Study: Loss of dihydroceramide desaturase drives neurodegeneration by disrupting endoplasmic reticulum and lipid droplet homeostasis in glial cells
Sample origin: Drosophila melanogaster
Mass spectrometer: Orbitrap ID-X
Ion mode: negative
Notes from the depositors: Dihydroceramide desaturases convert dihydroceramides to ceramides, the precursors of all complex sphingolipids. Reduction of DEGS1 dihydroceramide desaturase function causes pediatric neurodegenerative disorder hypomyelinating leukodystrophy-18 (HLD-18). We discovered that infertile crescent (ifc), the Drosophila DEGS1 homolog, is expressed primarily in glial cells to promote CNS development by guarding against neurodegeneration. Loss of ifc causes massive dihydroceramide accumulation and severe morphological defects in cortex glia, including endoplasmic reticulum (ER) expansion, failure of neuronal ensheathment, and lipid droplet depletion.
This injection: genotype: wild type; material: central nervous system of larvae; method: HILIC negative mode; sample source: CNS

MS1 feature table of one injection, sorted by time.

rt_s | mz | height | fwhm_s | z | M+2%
118 | 170.997 | 7.8e3 | 24 | - | -
118 | 132.929 | 6.8e3 | 13 | - | -
118 | 171.103 | 5.7e3 | 69 | - | -
118 | 150.987 | 4.8e3 | 11 | - | -
118 | 117.928 | 4.8e3 | 11 | - | -
118 | 137.035 | 4.6e3 | 13 | - | -
118 | 302.001 | 4.2e3 | 16 | - | -
118 | 74.991 | 3.8e3 | 23 | - | -
118 | 144.975 | 3.5e3 | 11 | - | -
118 | 94.030 | 3.3e3 | 47 | - | -
118 | 254.221 | 2.1e3 | 42 | - | -
118 | 144.030 | 2.1e3 | 20 | - | -
118 | 227.092 | 2.1e3 | 83 | - | -
118 | 92.033 | 2.0e3 | 15 | - | -
120 | 283.259 | 1.6e4 | 37 | - | -
120 | 146.046 | 7.1e3 | 33 | - | -
120 | 109.041 | 5.7e3 | 11 | - | -
120 | 129.056 | 5.3e3 | 21 | - | -
120 | 74.024 | 5.3e3 | 73 | - | -
120 | 115.076 | 4.5e3 | 18 | - | -
120 | 111.056 | 3.1e3 | 22 | - | -
120 | 327.997 | 2.4e3 | 26 | - | -
120 | 158.126 | 1.9e3 | 68 | - | -
122 | 110.025 | 5.8e3 | 18 | - | -
122 | 118.051 | 5.4e3 | 31 | - | -
122 | 108.020 | 4.6e3 | 13 | - | -
122 | 143.071 | 3.3e3 | 13 | - | -
122 | 213.186 | 2.5e3 | 36 | - | -
124 | 123.902 | 4.7e3 | 13 | - | -
124 | 141.030 | 2.5e3 | 9 | - | -
124 | 217.021 | 2.2e3 | 37 | - | -
124 | 103.015 | 2.1e3 | 11 | - | -
125 | 95.980 | 2.0e4 | 68 | - | -
125 | 92.025 | 1.4e4 | 24 | - | -
125 | 93.035 | 5.9e3 | 11 | - | -
125 | 137.024 | 4.3e3 | 7 | - | -
125 | 127.051 | 3.7e3 | 20 | - | -
125 | 91.040 | 3.1e3 | 18 | - | -
125 | 238.028 | 2.6e3 | 16 | - | -
125 | 165.030 | 2.2e3 | 64 | - | -
125 | 337.898 | 2.1e3 | 42 | - | -
125 | 124.051 | 2.0e3 | 77 | - | -
127 | 157.123 | 1.4e4 | 72 | - | -
127 | 101.061 | 5.6e3 | 47 | - | -
127 | 142.051 | 3.9e3 | 22 | - | -
127 | 144.056 | 3.8e3 | 18 | - | -
127 | 154.026 | 3.3e3 | 13 | - | -
127 | 150.017 | 3.1e3 | 13 | - | -
127 | 136.040 | 2.9e3 | 35 | - | -
127 | 380.906 | 1.8e3 | 102 | - | -
129 | 80.965 | 1.1e4 | 62 | - | -
129 | 82.030 | 9.9e3 | 57 | - | -
129 | 136.943 | 7.3e3 | 13 | - | -
129 | 114.019 | 5.4e3 | 13 | - | -
129 | 136.051 | 5.0e3 | 11 | - | -
129 | 100.985 | 4.8e3 | 11 | - | -
129 | 135.045 | 4.3e3 | 60 | - | -
129 | 132.020 | 4.2e3 | 9 | - | -
129 | 181.052 | 4.0e3 | 38 | - | -
129 | 92.033 | 2.8e3 | 26 | - | -
129 | 77.014 | 2.0e3 | 9 | - | -
129 | 440.873 | 2.0e3 | 38 | - | -
129 | 202.062 | 2.0e3 | 18 | - | -
131 | 132.929 | 8.6e3 | 63 | - | -
131 | 137.024 | 8.0e3 | 13 | - | -
131 | 143.035 | 7.4e3 | 55 | - | -
131 | 148.040 | 6.8e3 | 18 | - | -
131 | 134.894 | 2.1e3 | 16 | - | -
133 | 130.931 | 2.1e4 | 75 | - | -
133 | 80.916 | 1.0e4 | 13 | - | -
133 | 120.057 | 5.9e3 | 46 | - | -
133 | 168.050 | 4.8e3 | 11 | - | -
133 | 115.040 | 3.6e3 | 11 | - | -
133 | 171.067 | 3.2e3 | 22 | - | -
133 | 148.051 | 3.2e3 | 20 | - | -
133 | 139.051 | 3.2e3 | 13 | - | -
133 | 129.092 | 3.2e3 | 18 | - | -
133 | 71.014 | 2.8e3 | 18 | - | -
133 | 111.009 | 2.7e3 | 13 | - | -
133 | 141.030 | 2.5e3 | 9 | - | -
133 | 127.040 | 2.2e3 | 13 | - | -
133 | 199.097 | 2.0e3 | 68 | - | -
133 | 245.093 | 2.0e3 | 72 | - | -
135 | 85.004 | 4.7e3 | 51 | - | -
135 | 100.985 | 4.7e3 | 15 | - | -
135 | 142.917 | 4.5e3 | 11 | - | -
135 | 145.050 | 3.7e3 | 39 | - | -
135 | 254.882 | 3.4e3 | 15 | - | -
135 | 143.071 | 3.2e3 | 22 | - | -
135 | 123.056 | 3.1e3 | 28 | - | -
135 | 157.087 | 2.6e3 | 31 | - | -
135 | 115.051 | 2.3e3 | 13 | - | -
135 | 199.061 | 1.9e3 | 33 | - | -
135 | 222.765 | 1.9e3 | 17 | - | -
136 | 116.072 | 9.1e3 | 59 | - | -
136 | 109.041 | 5.6e3 | 15 | - | -
136 | 110.025 | 4.0e3 | 9 | - | -
136 | 252.884 | 3.2e3 | 22 | - | -
136 | 109.942 | 2.9e3 | 24 | - | -
136 | 104.025 | 2.6e3 | 11 | - | -
136 | 339.927 | 2.2e3 | 15 | - | -
136 | 285.271 | 2.0e3 | 53 | - | -
138 | 114.019 | 6.1e3 | 20 | - | -
138 | 101.024 | 5.6e3 | 37 | - | -
138 | 140.919 | 4.7e3 | 17 | - | -
138 | 279.233 | 4.6e3 | 84 | - | -
138 | 94.013 | 3.4e3 | 7 | - | -
138 | 94.005 | 2.8e3 | 22 | - | -
138 | 82.041 | 2.4e3 | 51 | - | -
140 | 117.929 | 7.9e3 | 30 | - | -
140 | 78.918 | 7.6e3 | 18 | - | -
140 | 96.009 | 7.3e3 | 90 | - | -
140 | 108.020 | 4.7e3 | 11 | - | -
140 | 118.041 | 4.2e3 | 11 | - | -
140 | 130.051 | 3.5e3 | 17 | - | -
140 | 132.057 | 3.3e3 | 44 | - | -
140 | 122.024 | 2.7e3 | 15 | - | -
140 | 134.036 | 2.6e3 | 20 | - | -
140 | 158.036 | 2.6e3 | 18 | - | -
140 | 169.849 | 2.5e3 | 17 | - | -
140 | 105.019 | 2.4e3 | 9 | - | -
140 | 144.975 | 2.2e3 | 24 | - | -
140 | 298.914 | 2.0e3 | 26 | - | -
140 | 158.047 | 1.9e3 | 13 | - | -
142 | 102.056 | 5.2e3 | 20 | - | -
144 | 93.001 | 2.2e4 | 53 | - | -
144 | 105.046 | 4.0e3 | 35 | - | -
144 | 148.051 | 3.8e3 | 9 | - | -
144 | 94.030 | 2.9e3 | 17 | - | -
144 | 104.025 | 2.1e3 | 11 | - | -
146 | 92.022 | 5.0e3 | 31 | - | -
146 | 272.884 | 4.5e3 | 46 | - | -
146 | 99.009 | 4.0e3 | 22 | - | -
146 | 241.217 | 4.0e3 | 82 | - | -
146 | 141.030 | 2.8e3 | 11 | - | -
147 | 255.229 | 2.0e4 | 24 | 1 | -
147 | 154.947 | 8.8e3 | 24 | - | -
147 | 172.958 | 7.6e3 | 13 | - | -
147 | 336.899 | 5.9e3 | 58 | - | -
147 | 143.108 | 5.8e3 | 17 | - | -
147 | 102.056 | 5.2e3 | 18 | - | -
147 | 129.056 | 5.2e3 | 37 | - | -
147 | 235.954 | 5.2e3 | 40 | - | -
147 | 236.005 | 4.2e3 | 40 | - | -
147 | 142.041 | 3.8e3 | 9 | - | -
147 | 187.097 | 3.8e3 | 13 | - | -
147 | 96.985 | 3.6e3 | 28 | - | -
147 | 269.249 | 3.1e3 | 13 | - | -
147 | 151.051 | 2.9e3 | 41 | - | -
147 | 119.035 | 2.4e3 | 22 | - | -
147 | 213.186 | 2.3e3 | 39 | - | -
147 | 126.031 | 2.3e3 | 42 | - | -
147 | 103.015 | 2.3e3 | 13 | - | -
149 | 76.970 | 2.0e4 | 44 | - | -
149 | 116.934 | 1.5e4 | 85 | - | -
149 | 87.045 | 8.9e3 | 66 | - | -
149 | 136.943 | 7.3e3 | 15 | - | -
149 | 117.019 | 5.6e3 | 41 | - | -
149 | 105.019 | 4.1e3 | 17 | - | -
149 | 195.906 | 4.0e3 | 28 | - | -
149 | 269.213 | 3.8e3 | 70 | - | -
149 | 194.903 | 2.8e3 | 50 | - | -
149 | 336.327 | 2.7e3 | 72 | - | -
149 | 171.012 | 2.7e3 | 11 | - | -
149 | 185.082 | 2.5e3 | 30 | - | -
149 | 118.030 | 2.3e3 | 93 | - | -
149 | 360.071 | 2.0e3 | 44 | - | -
151 | 134.045 | 7.5e3 | 11 | - | -
151 | 199.170 | 6.4e3 | 73 | - | -
151 | 169.098 | 6.3e3 | 44 | - | -
151 | 282.252 | 6.2e3 | 77 | - | -
151 | 136.051 | 5.6e3 | 26 | - | -
151 | 162.982 | 4.7e3 | 22 | - | -
151 | 71.014 | 4.7e3 | 13 | - | -
151 | 118.041 | 3.9e3 | 15 | - | -
151 | 295.808 | 3.4e3 | 40 | - | -
151 | 115.051 | 2.6e3 | 18 | - | -
151 | 96.960 | 2.2e3 | 18 | - | -
151 | 170.036 | 2.1e3 | 113 | - | -
151 | 236.105 | 2.0e3 | 33 | - | -
153 | 135.894 | 6.3e3 | 9 | - | -
153 | 132.020 | 4.9e3 | 15 | - | -
153 | 108.020 | 4.4e3 | 24 | - | -
153 | 155.046 | 4.0e3 | 15 | - | -
153 | 111.056 | 3.8e3 | 24 | - | -
153 | 81.046 | 3.3e3 | 24 | - | -
153 | 117.055 | 3.1e3 | 18 | - | -
153 | 162.031 | 3.0e3 | 42 | - | -
153 | 74.991 | 2.5e3 | 28 | - | -
153 | 117.029 | 1.8e3 | 82 | - | -
155 | 96.969 | 1.2e4 | 9 | - | -
155 | 91.039 | 6.4e3 | 11 | - | -
155 | 71.014 | 6.3e3 | 9 | - | -
155 | 132.900 | 4.5e3 | 9 | - | -
155 | 302.066 | 4.1e3 | 15 | - | -
155 | 93.034 | 3.3e3 | 13 | - | -
155 | 135.050 | 2.3e3 | 17 | - | -
155 | 100.004 | 2.1e3 | 42 | - | -
155 | 77.014 | 2.0e3 | 18 | - | -
155 | 117.036 | 2.0e3 | 7 | - | -
